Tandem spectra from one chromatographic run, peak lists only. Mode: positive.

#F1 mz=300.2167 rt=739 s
BEGIN PEAKS
    56.952   2667
    58.042   1276
    68.913   1333
    81.063   1669
    84.102   1102
    86.087   10000
    102.021   2210
    123.165   6599
    143.032   1533
    193.232   1585
    201.993   1338
    216.149   1725
    281.931   2072
    282.277   1839
END PEAKS

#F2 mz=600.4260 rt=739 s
BEGIN PEAKS
    68.986   823
    102.094   1633
    119.088   10000
    135.097   961
    184.160   1990
    185.183   2837
    215.989   1279
    217.147   1415
    299.167   1098
    385.113   889
    386.231   1304
    437.442   925
    438.106   1339
    600.428   6875
END PEAKS

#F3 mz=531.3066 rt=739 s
BEGIN PEAKS
    74.002   1438
    100.060   2505
    102.055   847
    116.035   10000
    117.129   9033
    119.057   6338
    123.094   1299
    133.167   806
    202.097   1039
    383.220   914
    460.273   1089
    473.096   1415
    495.274   1132
    513.123   1355
END PEAKS

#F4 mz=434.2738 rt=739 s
BEGIN PEAKS
    68.981   616
    119.131   10000
    120.067   9487
    121.116   2546
    135.058   3320
    136.100   3218
    137.089   1355
END PEAKS

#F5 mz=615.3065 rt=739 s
BEGIN PEAKS
    119.097   10000
    122.933   570
    135.052   919
    200.054   1693
    201.062   3745
    222.989   569
    263.171   488
    264.918   544
    287.037   552
    437.213   565
    481.218   574
    501.265   724
    569.204   862
    597.291   1064
END PEAKS

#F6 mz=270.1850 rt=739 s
BEGIN PEAKS
    55.017   2390
    55.984   988
    56.984   1715
    71.029   1113
    81.041   797
    83.078   797
    91.033   1984
    95.062   1063
    99.046   5576
    99.987   3257
    119.059   3030
    123.096   914
    158.098   760
    270.182   10000
END PEAKS

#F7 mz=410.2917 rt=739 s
BEGIN PEAKS
    81.054   3413
    88.945   1967
    100.062   3594
    114.935   1767
    123.156   3904
    133.035   1871
    138.063   2174
    156.125   10000
    195.032   2984
    229.070   1693
    272.126   3483
    285.000   1904
    357.260   4003
    364.140   2294
END PEAKS

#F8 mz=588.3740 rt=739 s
BEGIN PEAKS
    89.034   1072
    100.092   929
    116.155   674
    119.124   1066
    123.105   701
    124.996   594
    155.007   616
    173.027   2778
    174.166   10000
    227.075   2598
    381.143   1534
    383.168   1334
    399.150   2971
    553.385   2542
END PEAKS

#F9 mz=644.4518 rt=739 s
BEGIN PEAKS
    118.963   506
    123.046   802
    230.266   10000
    231.223   6572
    483.173   403
    554.155   417
END PEAKS

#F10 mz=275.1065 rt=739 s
BEGIN PEAKS
    81.026   1431
    83.058   1151
    95.017   2551
    105.024   10000
    106.987   1122
    135.116   1152
    137.116   1013
    149.016   1141
    174.941   1886
    197.063   6087
    199.031   1276
    205.183   1079
    215.046   1453
    257.084   3458
END PEAKS

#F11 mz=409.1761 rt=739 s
BEGIN PEAKS
    80.975   2520
    107.038   2041
    109.115   2461
    110.989   3503
    121.025   4355
    123.099   4216
    142.152   2297
    195.117   2988
    277.241   4314
    295.199   2010
    327.019   10000
    369.088   2456
    375.156   2452
    393.208   3416
END PEAKS

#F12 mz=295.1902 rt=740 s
BEGIN PEAKS
    56.992   1472
    58.979   779
    72.949   2251
    74.060   845
    86.931   842
    91.006   2366
    92.008   1041
    97.064   1340
    133.125   6821
    134.132   7856
    224.996   4441
    226.060   10000
    227.033   715
    228.020   1200
END PEAKS

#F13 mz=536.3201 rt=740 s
BEGIN PEAKS
    104.105   671
    122.110   3293
    149.053   1647
    166.982   1344
    216.145   418
    239.009   435
    281.006   1517
    298.961   10000
    344.796   826
    345.183   512
    358.939   923
    414.997   2389
    415.349   828
    503.162   883
END PEAKS

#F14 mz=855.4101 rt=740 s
BEGIN PEAKS
    81.045   698
    107.943   570
    119.097   10000
    120.072   2125
    133.123   2390
    133.963   699
    436.996   709
    437.328   901
    438.055   3469
    439.197   4077
    440.183   3430
    441.264   1982
    606.855   845
    838.441   1061
END PEAKS

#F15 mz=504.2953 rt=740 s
BEGIN PEAKS
    88.106   6279
    89.061   2534
    90.088   5415
    91.026   1783
    119.016   2157
    120.036   1246
    136.167   717
    149.008   442
    419.019   460
    436.905   463
    437.274   10000
    487.148   641
END PEAKS

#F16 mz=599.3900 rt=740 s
BEGIN PEAKS
    81.107   4369
    83.995   2498
    102.097   8810
    123.100   4993
    184.051   10000
    289.159   2153
    293.255   2571
    426.375   2125
    447.674   4858
    485.276   2578
    528.339   2204
    536.404   2860
    544.266   2360
    580.306   2728
END PEAKS

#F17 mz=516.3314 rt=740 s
BEGIN PEAKS
    59.951   533
    85.025   1327
    86.027   1038
    87.965   834
    103.110   10000
    104.052   4153
    119.072   5723
    120.029   1932
    121.056   594
    123.140   435
    135.081   917
    384.732   414
    471.913   768
    472.296   898
END PEAKS

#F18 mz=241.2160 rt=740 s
BEGIN PEAKS
    54.934   5731
    56.982   10000
    69.015   7558
    71.034   4135
    81.060   5879
    83.082   6246
    94.988   4431
    97.083   4712
    105.064   5292
    109.048   4611
    121.037   5238
    123.078   3127
    135.078   3354
    185.186   3192
END PEAKS

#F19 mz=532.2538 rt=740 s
BEGIN PEAKS
    91.004   979
    118.061   4766
    119.140   10000
    123.079   987
    149.029   1674
    167.012   1801
    221.032   3884
    225.092   4705
    239.024   5527
    281.110   829
    295.155   1209
    298.707   984
    299.094   2537
    515.314   1093
END PEAKS

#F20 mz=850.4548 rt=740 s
BEGIN PEAKS
    106.930   1364
    119.022   10000
    135.144   6348
    153.011   1418
    417.140   3989
    418.195   2040
    419.296   1488
    437.091   1862
    438.307   2803
    454.251   1714
    539.619   2195
    607.972   1481
    701.031   1747
    703.726   1699
END PEAKS

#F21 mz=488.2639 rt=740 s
BEGIN PEAKS
    75.065   2185
    76.099   1552
    99.089   468
    102.028   424
    119.108   10000
    120.098   2761
    133.020   943
    135.097   1724
    136.129   598
    416.236   403
END PEAKS

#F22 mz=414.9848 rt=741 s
BEGIN PEAKS
    118.932   10000
    133.142   2588
    135.084   4077
END PEAKS

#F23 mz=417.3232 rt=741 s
BEGIN PEAKS
    119.145   10000
    120.094   7271
    121.077   2056
END PEAKS

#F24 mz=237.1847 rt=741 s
BEGIN PEAKS
    56.929   5508
    59.048   2834
    83.018   1794
    87.066   1904
    95.042   4775
    122.103   10000
    135.959   2227
    143.126   1682
    164.079   7603
    182.052   8325
    192.082   1682
    210.141   3396
    220.159   2522
    220.953   2817
END PEAKS

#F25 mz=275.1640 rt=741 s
BEGIN PEAKS
    56.958   1630
    83.092   947
    95.083   830
    105.051   10000
    158.987   1252
    173.166   1156
    174.952   2864
    196.943   5493
    205.237   975
    214.995   1444
    219.145   1284
    229.114   956
    233.107   1272
    257.086   1648
END PEAKS

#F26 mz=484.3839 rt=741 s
BEGIN PEAKS
    69.056   10000
    69.973   2998
    85.045   1764
    89.029   2275
    102.096   1782
    119.039   1913
    123.064   2764
    133.069   3462
    184.080   1564
    202.089   2715
    216.054   2769
    285.123   2496
    335.283   2374
    413.104   4307
END PEAKS

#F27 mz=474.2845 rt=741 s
BEGIN PEAKS
    62.013   611
    91.047   651
    119.158   10000
    135.081   856
    149.007   2705
    166.950   2258
    221.087   3726
    225.083   4175
    239.048   4617
    281.077   849
    295.094   4053
    298.996   3879
    313.058   740
    369.154   3237
END PEAKS

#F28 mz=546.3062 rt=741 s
BEGIN PEAKS
    88.098   2651
    90.052   1339
    114.036   1162
    119.119   10000
    129.124   457
    132.041   5513
    133.075   429
    134.982   1396
    146.958   522
END PEAKS

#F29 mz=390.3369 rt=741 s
BEGIN PEAKS
    85.049   169
    99.024   230
    159.024   228
    184.069   180
    187.119   176
    194.187   1516
    249.180   185
    250.217   527
    290.277   3005
    334.182   154
    355.026   230
    355.366   142
    373.157   209
    390.338   10000
END PEAKS

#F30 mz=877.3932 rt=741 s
BEGIN PEAKS
    122.992   513
    203.033   471
    437.121   10000
    438.336   677
    463.150   6450
    553.343   891
    553.698   536
    605.371   790
    725.352   842
    732.699   611
    859.299   1927
    859.724   1078
END PEAKS

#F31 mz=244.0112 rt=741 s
BEGIN PEAKS
    54.959   7949
    72.991   2310
    83.027   10000
    84.946   1014
    102.016   660
    102.935   445
    112.051   938
    132.057   491
    157.906   449
    159.965   2108
    215.934   712
    226.143   792
END PEAKS

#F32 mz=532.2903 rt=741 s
BEGIN PEAKS
    116.092   464
    118.111   5586
    119.074   10000
    123.061   616
    135.034   558
END PEAKS

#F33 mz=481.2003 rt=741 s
BEGIN PEAKS
    328.987   1034
    346.959   878
    347.341   734
    463.232   10000
END PEAKS

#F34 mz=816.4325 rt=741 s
BEGIN PEAKS
    119.058   10000
    135.026   1381
    143.065   809
    306.888   572
    313.293   759
    358.986   667
    385.213   1292
    415.098   1853
    437.166   2177
    438.060   987
    495.603   577
    640.339   742
    744.323   523
    768.104   914
END PEAKS

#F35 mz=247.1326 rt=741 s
BEGIN PEAKS
    56.947   4613
    69.064   3961
    81.087   2628
    93.039   2997
    94.980   2339
    104.992   2170
    133.054   10000
    135.128   2735
    159.029   2617
    162.957   2661
    186.993   2494
    201.041   2397
    218.951   2665
    229.160   4942
END PEAKS

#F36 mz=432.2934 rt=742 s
BEGIN PEAKS
    69.993   1004
    119.105   10000
    134.997   8765
    147.049   2703
    281.151   2891
    415.232   1371
END PEAKS

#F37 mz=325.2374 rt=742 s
BEGIN PEAKS
    57.022   1786
    81.080   904
    83.035   1152
    123.052   1386
    133.039   2530
    135.130   1273
    163.068   1078
    209.145   10000
    237.096   7804
    251.038   931
    265.019   986
    289.093   1183
    293.063   910
    307.271   1705
END PEAKS

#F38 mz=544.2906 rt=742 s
BEGIN PEAKS
    88.118   987
    88.967   962
    102.131   1520
    119.131   3826
    130.078   10000
    133.096   884
    134.909   498
    184.113   707
    202.155   410
    415.049   494
    438.149   885
    438.462   446
END PEAKS

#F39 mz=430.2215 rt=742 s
BEGIN PEAKS
    72.963   836
    91.013   657
    99.054   728
    119.066   10000
    123.112   2175
    133.100   3088
    134.049   1589
    135.102   1796
    148.922   851
    159.037   723
    216.022   9233
    342.059   671
    358.954   1523
    360.041   4031
END PEAKS

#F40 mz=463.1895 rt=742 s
BEGIN PEAKS
    73.038   1298
    91.041   1078
    119.079   1971
    123.082   2198
    133.060   1323
    141.120   1874
    148.957   2932
    202.063   1088
    343.061   2225
    358.980   2434
    360.112   1302
    360.986   10000
    431.270   3376
    447.154   1559
END PEAKS

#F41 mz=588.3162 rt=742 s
BEGIN PEAKS
    74.087   1022
    97.018   1004
    119.158   1791
    122.980   959
    155.005   1029
    173.044   5508
    174.093   10000
    226.934   3442
    227.257   1156
    381.247   2419
    383.240   3379
    399.335   4319
    553.222   2549
    553.590   1619
END PEAKS

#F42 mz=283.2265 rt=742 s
BEGIN PEAKS
    54.912   1204
    56.973   405
    88.112   4304
    119.059   1746
    142.058   10000
END PEAKS

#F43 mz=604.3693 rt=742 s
BEGIN PEAKS
    119.112   8040
    123.016   5382
    135.115   7086
    184.154   6088
    189.000   10000
    190.012   4377
    397.208   4748
    399.277   7911
    415.405   6059
    437.757   4240
    438.246   8357
    450.149   5162
    569.440   8473
    586.147   5090
END PEAKS

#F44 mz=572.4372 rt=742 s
BEGIN PEAKS
    85.082   3147
    86.910   1909
    89.056   10000
    117.081   1982
    119.091   5068
    123.111   3169
    133.050   7314
    158.011   5923
    175.114   3154
    371.406   2603
    383.131   8599
    438.150   3557
    537.198   2124
    554.511   1915
END PEAKS

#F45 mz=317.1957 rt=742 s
BEGIN PEAKS
    56.908   4376
    83.099   2630
    85.048   2691
    95.010   3346
    102.118   4436
    119.082   3187
    123.107   4515
    145.061   3459
    159.089   2569
    177.225   2455
    216.054   6504
    217.154   10000
    257.149   4029
    299.101   4108
END PEAKS

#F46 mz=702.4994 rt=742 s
BEGIN PEAKS
    87.113   4680
    119.117   3499
    222.139   2688
    223.031   1708
    228.147   1874
    239.020   3689
    279.252   1674
    286.267   2720
    288.302   10000
    296.909   2917
    371.374   2362
    437.299   2371
    438.249   2759
    670.263   2034
END PEAKS

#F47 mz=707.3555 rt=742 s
BEGIN PEAKS
    119.142   786
    255.038   703
    295.131   5894
    341.040   898
    347.127   1157
    437.147   10000
    438.181   7007
    438.674   977
    439.207   6504
    440.962   666
    469.078   1372
    546.540   1109
    571.363   1515
    646.152   756
END PEAKS

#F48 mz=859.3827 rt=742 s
BEGIN PEAKS
    327.829   571
    328.895   880
    419.099   1124
    437.205   1366
    553.225   10000
    554.149   1680
    591.302   3153
    613.015   688
    714.375   809
    725.303   3060
    725.653   960
    738.806   633
    751.089   605
    823.557   612
END PEAKS

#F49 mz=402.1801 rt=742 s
BEGIN PEAKS
    99.071   10000
    99.960   3447
    119.066   2281
    120.104   1555
    149.059   1954
    221.094   1986
    222.071   2864
    225.096   4512
    226.073   5000
    239.099   2335
    240.041   3298
    296.066   4448
    300.022   2335
    314.131   1793
END PEAKS

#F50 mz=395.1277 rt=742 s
BEGIN PEAKS
    105.022   1364
    121.034   4385
    123.096   308
    225.024   371
    231.071   561
    301.091   2825
    317.076   788
    377.165   222
    395.130   10000
END PEAKS

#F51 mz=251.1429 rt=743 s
BEGIN PEAKS
    54.958   789
    56.969   1865
    58.963   10000
    98.934   2350
    107.100   960
    120.052   637
    132.988   1260
    135.117   1015
    148.964   3086
    153.136   995
    193.128   689
    208.101   657
    209.013   1295
    233.118   1404
END PEAKS

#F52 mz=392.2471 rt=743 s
BEGIN PEAKS
    57.033   1377
    71.034   1495
    84.047   734
    99.022   2312
    123.103   1851
    143.173   788
    149.042   10000
    149.974   5059
    158.943   725
    166.914   786
    202.008   1600
    203.003   646
    215.990   1458
    285.181   1409
END PEAKS

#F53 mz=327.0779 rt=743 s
BEGIN PEAKS
    56.979   1005
    73.050   789
    80.999   723
    84.014   602
    95.059   844
    98.921   1975
    102.097   970
    123.033   1941
    142.992   1298
    154.023   712
    202.104   1141
    221.075   7339
    224.994   2185
    238.978   10000
END PEAKS

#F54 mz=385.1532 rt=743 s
BEGIN PEAKS
    82.967   738
    101.035   403
    174.931   2070
    227.055   1018
    231.092   779
    274.960   1248
    331.119   10000
END PEAKS

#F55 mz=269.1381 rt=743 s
BEGIN PEAKS
    54.922   4216
    56.975   2595
    71.016   1508
    81.095   1160
    84.004   1350
    91.047   1376
    99.119   10000
    100.125   7202
    109.079   1494
    119.047   4243
    157.906   1478
    227.965   1687
    252.068   1179
    253.244   1100
END PEAKS

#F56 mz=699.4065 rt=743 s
BEGIN PEAKS
    148.993   2495
    166.957   1904
    221.043   3047
    225.002   3691
    239.084   5444
    240.070   2200
    284.269   10000
    285.270   6694
    295.052   2249
    296.206   2124
    299.007   3472
    299.983   3225
    369.126   1968
    370.060   2482
END PEAKS

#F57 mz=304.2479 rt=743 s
BEGIN PEAKS
    55.005   743
    56.970   912
    57.924   2000
    69.016   5230
    71.066   779
    81.019   1584
    91.028   7582
    99.014   1540
    111.108   10000
    113.063   2254
    212.245   5773
    215.028   991
    258.233   1146
    286.171   1104
END PEAKS

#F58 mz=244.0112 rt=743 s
BEGIN PEAKS
    54.960   944
    69.023   4336
    83.116   640
    96.921   625
    99.013   632
    102.058   627
    109.139   767
    111.063   1241
    115.045   10000
    141.060   662
    145.965   912
    161.951   1793
    190.051   1061
    218.048   855
END PEAKS

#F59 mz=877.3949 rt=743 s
BEGIN PEAKS
    151.147   751
    425.968   852
    437.157   6860
    438.106   10000
    463.103   6157
    464.296   2323
    472.251   1058
    646.023   808
    667.095   812
    690.281   781
    693.995   782
    725.388   1166
    726.468   1144
    860.299   2219
END PEAKS

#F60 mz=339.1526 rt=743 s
BEGIN PEAKS
    56.994   2498
    83.074   1802
    97.136   1215
    109.118   2133
    111.026   1347
    123.003   1620
    132.977   4891
    138.047   1259
    178.046   1632
    179.794   1453
    205.041   1822
    220.978   4347
    279.064   1818
    321.107   10000
END PEAKS

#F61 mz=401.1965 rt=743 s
BEGIN PEAKS
    60.919   1540
    104.880   1083
    119.043   7090
    120.124   2671
    123.087   1321
    133.080   2312
    175.014   1983
    226.901   1572
    231.090   1919
    288.971   3747
    322.976   1041
    327.207   1903
    345.116   10000
    383.153   1036
END PEAKS

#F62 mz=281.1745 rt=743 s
BEGIN PEAKS
    55.022   700
    57.007   1997
    60.974   1593
    69.030   4016
    83.080   1581
    85.061   1736
    91.028   1046
    99.132   459
    107.144   6641
    111.049   1136
    119.093   944
    129.033   698
    135.061   10000
END PEAKS

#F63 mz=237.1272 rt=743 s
BEGIN PEAKS
    56.919   9459
    59.050   10000
    80.972   5772
    95.075   7417
    107.059   6083
    109.137   6233
    121.092   9598
    135.083   8167
    137.130   8023
    145.033   5895
    181.036   6618
    191.046   9609
    219.103   8473
    219.985   8682
END PEAKS

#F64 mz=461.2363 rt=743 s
BEGIN PEAKS
    119.148   10000
    120.042   5249
    135.098   2068
    135.983   1100
    227.027   442
    282.131   461
    416.206   952
END PEAKS

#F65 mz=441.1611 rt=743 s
BEGIN PEAKS
    81.008   441
    89.021   412
    99.028   952
    100.079   467
    102.107   1769
    119.108   10000
    120.112   6123
    123.118   608
    133.043   630
    183.976   614
    216.126   1104
    335.309   944
END PEAKS

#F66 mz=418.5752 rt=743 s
BEGIN PEAKS
    56.987   3247
    71.061   8740
    85.031   5391
    119.098   2198
    120.078   2484
    121.148   897
    123.046   421
    149.016   10000
    166.975   441
END PEAKS

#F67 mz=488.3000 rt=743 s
BEGIN PEAKS
    74.049   10000
    119.125   6509
    135.083   1421
    415.330   469
END PEAKS

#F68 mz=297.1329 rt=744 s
BEGIN PEAKS
    54.963   403
    68.941   590
    81.003   426
    99.061   521
    133.012   6016
    134.043   10000
    226.096   411
    227.900   556
END PEAKS

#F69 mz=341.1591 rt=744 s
BEGIN PEAKS
    54.919   1538
    72.985   2583
    91.085   2581
    99.011   10000
    325.005   868
END PEAKS

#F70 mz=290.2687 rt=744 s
BEGIN PEAKS
    55.994   460
    56.892   600
    57.948   858
    70.998   504
    74.106   1044
    99.100   1975
    99.991   897
    121.994   1475
    123.131   625
    148.047   426
    201.088   490
    234.181   2245
    242.278   10000
    272.206   1124
END PEAKS

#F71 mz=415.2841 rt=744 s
BEGIN PEAKS
    118.964   10000
    133.175   3049
    135.094   4246
END PEAKS

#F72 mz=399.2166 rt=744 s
BEGIN PEAKS
    56.978   921
    85.067   703
    88.079   903
    101.077   565
    102.100   451
    111.022   541
    119.019   10000
    120.046   4834
    198.985   607
    214.195   490
    221.058   553
    259.072   648
END PEAKS

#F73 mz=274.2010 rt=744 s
BEGIN PEAKS
    57.087   2213
    71.055   1231
    93.077   1069
    95.015   1062
    105.012   10000
    145.066   1476
    147.119   1289
    175.117   2451
    191.092   934
    197.169   6182
    200.994   974
    214.948   1144
    219.173   1332
    257.218   2729
END PEAKS

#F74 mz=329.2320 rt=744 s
BEGIN PEAKS
    83.034   488
    84.959   486
    97.126   494
    98.915   10000
    123.061   475
    162.984   770
    175.112   707
    187.105   818
    222.058   1290
    226.022   448
    239.201   450
    239.848   743
    240.188   597
    311.167   768
END PEAKS

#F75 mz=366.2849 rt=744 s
BEGIN PEAKS
    56.950   7163
    58.968   6900
    81.066   4545
    84.996   10000
    95.118   2671
    101.017   8975
    108.884   2505
    115.154   4029
    157.103   4470
    163.054   2382
    201.849   3028
    202.189   5376
    348.033   2847
    349.158   3260
END PEAKS

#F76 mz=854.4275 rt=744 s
BEGIN PEAKS
    437.226   6187
    438.252   10000
    439.289   7261
END PEAKS

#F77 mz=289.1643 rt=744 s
BEGIN PEAKS
    84.961   3051
    95.057   3433
    99.045   7782
    107.124   2478
    109.081   4199
    116.082   3284
    121.021   5551
    171.191   2457
    173.014   2473
    191.147   2600
    229.050   5094
    243.287   2130
    253.242   3315
    271.140   10000
END PEAKS

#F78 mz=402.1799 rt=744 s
BEGIN PEAKS
    61.024   959
    81.027   1375
    88.108   858
    105.060   1619
    119.152   5337
    122.905   1816
    132.965   3424
    175.046   974
    230.982   1646
    288.948   2035
    313.209   951
    341.068   1162
    343.127   1140
    345.134   10000
END PEAKS

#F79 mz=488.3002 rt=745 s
BEGIN PEAKS
    74.084   10000
    75.054   1738
    119.116   8564
    120.115   2673
    135.113   1753
    136.075   562
    416.270   579
END PEAKS

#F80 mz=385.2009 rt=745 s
BEGIN PEAKS
    73.006   452
    91.037   454
    98.985   488
    119.081   10000
    148.997   666
    167.031   438
    221.074   1165
    225.068   2949
    226.989   418
    239.118   1373
    299.106   579
END PEAKS

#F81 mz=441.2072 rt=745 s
BEGIN PEAKS
    99.099   1211
    119.084   10000
    352.201   421
END PEAKS

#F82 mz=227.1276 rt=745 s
BEGIN PEAKS
    54.962   10000
    56.018   5400
    56.961   3711
    67.004   2069
    69.014   2634
    73.002   2908
    80.975   2732
    83.019   5288
    84.081   3701
    88.027   2910
    95.033   5918
    97.100   1738
    109.010   3828
    123.081   2023
END PEAKS

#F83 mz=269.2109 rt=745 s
BEGIN PEAKS
    56.958   1057
    83.098   679
    85.063   460
    95.051   581
    97.056   440
    98.997   10000
    109.087   1208
    111.071   449
    123.077   781
    135.076   596
    137.149   469
    163.092   424
    209.175   634
    251.141   470
END PEAKS

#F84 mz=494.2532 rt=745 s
BEGIN PEAKS
    80.019   10000
    119.037   4155
    123.161   988
    135.118   894
    146.971   636
    179.043   560
    184.032   645
    202.197   790
    203.072   522
    251.195   850
    265.148   844
    335.020   787
    412.907   901
    477.228   1094
END PEAKS

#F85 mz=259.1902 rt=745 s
BEGIN PEAKS
    55.009   6039
    56.980   7270
    95.111   6706
    99.029   7264
    101.007   7245
    128.976   6252
    133.004   10000
    147.029   7514
    175.001   7101
    199.115   5936
    203.235   5742
    217.163   5657
    231.171   5554
    241.189   8291
END PEAKS

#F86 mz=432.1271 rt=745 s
BEGIN PEAKS
    119.108   6484
    135.178   10000
    147.031   1302
    281.159   1390
    415.248   700
END PEAKS

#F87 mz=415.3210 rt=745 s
BEGIN PEAKS
    118.929   10000
    129.147   403
    133.146   2805
    135.090   4524
END PEAKS

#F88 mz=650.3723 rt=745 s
BEGIN PEAKS
    104.021   3071
    110.949   676
    133.085   785
    143.140   580
    171.213   1147
    183.916   979
    236.149   10000
    278.216   507
    394.109   532
    398.216   485
    475.339   534
    581.775   556
    615.276   868
    632.394   867
END PEAKS

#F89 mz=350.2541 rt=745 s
BEGIN PEAKS
    56.024   936
    74.042   1783
    98.944   1506
    114.998   894
    123.017   1617
    133.102   3662
    135.087   1240
    143.150   2340
    145.050   819
    146.940   1383
    148.925   779
    171.103   10000
    202.155   2230
    332.223   1246
END PEAKS

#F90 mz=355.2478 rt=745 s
BEGIN PEAKS
    56.946   665
    73.001   5728
    90.979   5752
    103.123   1278
    109.120   596
    123.109   415
    249.205   717
    268.956   1416
    284.963   10000
END PEAKS

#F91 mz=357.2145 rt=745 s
BEGIN PEAKS
    98.998   5483
    135.103   1094
    161.053   1857
    191.119   10000
    269.124   968
END PEAKS

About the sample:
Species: Homo sapiens
Instrument: Orbitrap Eclipse
Study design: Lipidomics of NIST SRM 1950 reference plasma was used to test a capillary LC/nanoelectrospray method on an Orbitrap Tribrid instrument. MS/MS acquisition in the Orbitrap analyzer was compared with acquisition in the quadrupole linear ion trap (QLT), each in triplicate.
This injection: material: plasma (NIST SRM 1950 reference material); method: MS/MS in quadrupole linear ion trap
Title: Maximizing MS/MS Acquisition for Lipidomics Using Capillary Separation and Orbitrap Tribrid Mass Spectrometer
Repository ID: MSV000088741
